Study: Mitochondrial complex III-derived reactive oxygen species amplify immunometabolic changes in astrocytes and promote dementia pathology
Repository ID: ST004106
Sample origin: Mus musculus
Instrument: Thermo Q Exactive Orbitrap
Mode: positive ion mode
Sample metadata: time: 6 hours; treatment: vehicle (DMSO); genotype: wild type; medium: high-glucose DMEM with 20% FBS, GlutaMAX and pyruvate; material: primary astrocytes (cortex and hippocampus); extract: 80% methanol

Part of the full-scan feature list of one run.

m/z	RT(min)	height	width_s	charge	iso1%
482.360	2.25	8.6e4	24	-	-
503.295	2.25	8.1e4	24	-	-
516.305	2.25	5.7e4	21	-	-
290.268	2.25	4.9e4	20	-	-
452.313	2.25	4.4e4	20	-	-
342.227	2.25	4.4e4	15	-	-
215.125	2.25	4.2e4	5	-	-
534.295	2.25	3.8e4	12	-	-
193.143	2.27	3.0e5	11	1	11
464.313	2.27	1.5e5	21	-	-
526.292	2.27	1.4e5	22	1	33
210.170	2.27	9.0e4	10	-	-
272.258	2.27	8.4e4	35	-	-
128.107	2.27	6.9e4	65	-	-
412.341	2.27	6.8e4	20	-	-
462.303	2.27	6.3e4	24	-	-
436.254	2.27	6.1e4	11	-	-
716.557	2.27	3.5e4	10	-	-
274.273	2.29	2.3e5	21	1	21
230.247	2.29	1.3e5	16	-	-
369.079	2.29	1.2e5	11	-	-
371.299	2.29	6.8e4	19	-	-
90.091	2.29	6.5e4	29	-	-
218.128	2.29	5.3e4	11	-	-
194.084	2.29	4.9e4	62	-	-
223.154	2.29	4.3e4	6	-	-
135.101	2.29	4.1e4	16	-	-
161.117	2.29	3.6e4	44	-	-
372.310	2.31	4.3e5	19	1	30
502.292	2.31	3.0e5	22	-	-
394.294	2.31	2.0e5	20	1	30
304.299	2.31	1.7e5	27	-	-
442.352	2.31	1.3e5	21	-	-
519.325	2.31	6.8e4	20	-	-
491.360	2.31	4.0e4	14	-	-
384.310	2.31	4.0e4	19	-	-
464.336	2.31	3.9e4	7	-	-
358.294	2.31	3.8e4	21	-	-
300.289	2.33	3.2e5	26	1	23
482.324	2.33	2.3e5	22	1	31
480.308	2.33	1.7e5	25	-	-
301.284	2.33	4.9e4	16	-	-
205.097	2.33	4.8e4	9	-	-
439.301	2.33	4.2e4	25	-	-
203.139	2.33	3.8e4	10	-	-
370.294	2.35	3.2e5	21	-	-
282.279	2.35	1.0e5	21	-	-
368.279	2.37	7.2e4	19	-	-
327.201	2.37	5.2e4	10	-	-
269.211	2.37	5.1e4	17	-	-
443.355	2.37	5.0e4	15	-	-
468.308	2.40	2.7e5	21	1	25
283.175	2.40	1.6e5	11	-	-
246.242	2.40	1.2e5	19	-	-
454.292	2.40	1.1e5	21	-	-
438.320	2.40	7.2e4	19	-	-
481.311	2.40	5.6e4	25	-	-
140.107	2.40	3.8e4	52	-	-
356.279	2.40	3.4e4	11	-	-
438.297	2.42	1.6e5	25	-	-
328.175	2.42	7.5e4	14	-	-
279.091	2.42	4.7e4	11	-	-
189.123	2.42	4.1e4	9	-	-
343.295	2.44	7.0e4	19	-	-
179.128	2.44	6.5e4	11	-	-
209.138	2.44	4.2e4	10	-	-
416.336	2.46	7.9e4	23	-	-
455.296	2.46	3.5e4	11	-	-
344.279	2.48	1.4e5	16	1	20
342.263	2.48	5.8e4	20	-	-
318.279	2.48	4.7e4	25	-	-
186.112	2.48	4.2e4	14	-	-
250.051	2.48	3.6e4	37	-	-
256.175	2.50	2.8e5	10	1	14
272.131	2.50	2.1e5	14	1	20
88.076	2.50	1.2e5	16	-	-
452.276	2.50	3.5e4	23	-	-
100.112	2.52	8.6e4	26	-	-
414.321	2.54	1.2e5	23	-	-
348.325	2.54	6.9e4	27	-	-
156.077	2.56	5.4e4	78	-	-
192.159	2.56	3.9e4	15	-	-
331.204	2.58	1.1e5	13	1	19
207.124	2.58	7.4e4	250	-	-
141.102	2.58	3.9e4	37	-	-
522.286	2.61	5.9e4	19	-	-
174.149	2.61	5.4e4	15	-	-
160.133	2.61	4.8e4	8	-	-
388.305	2.63	8.9e4	22	-	-
218.211	2.63	5.0e4	15	-	-
125.082	2.63	4.6e4	85	-	-
212.149	2.65	1.7e5	9	-	-
217.104	2.65	1.1e5	9	-	-
240.180	2.65	7.1e4	9	-	-
316.248	2.65	6.5e4	15	-	-
517.330	2.67	3.3e5	18	1	22
464.282	2.67	1.3e5	19	1	28
500.303	2.67	1.1e5	18	1	31
482.293	2.67	7.0e4	18	1	38
524.298	2.67	6.2e4	26	-	-
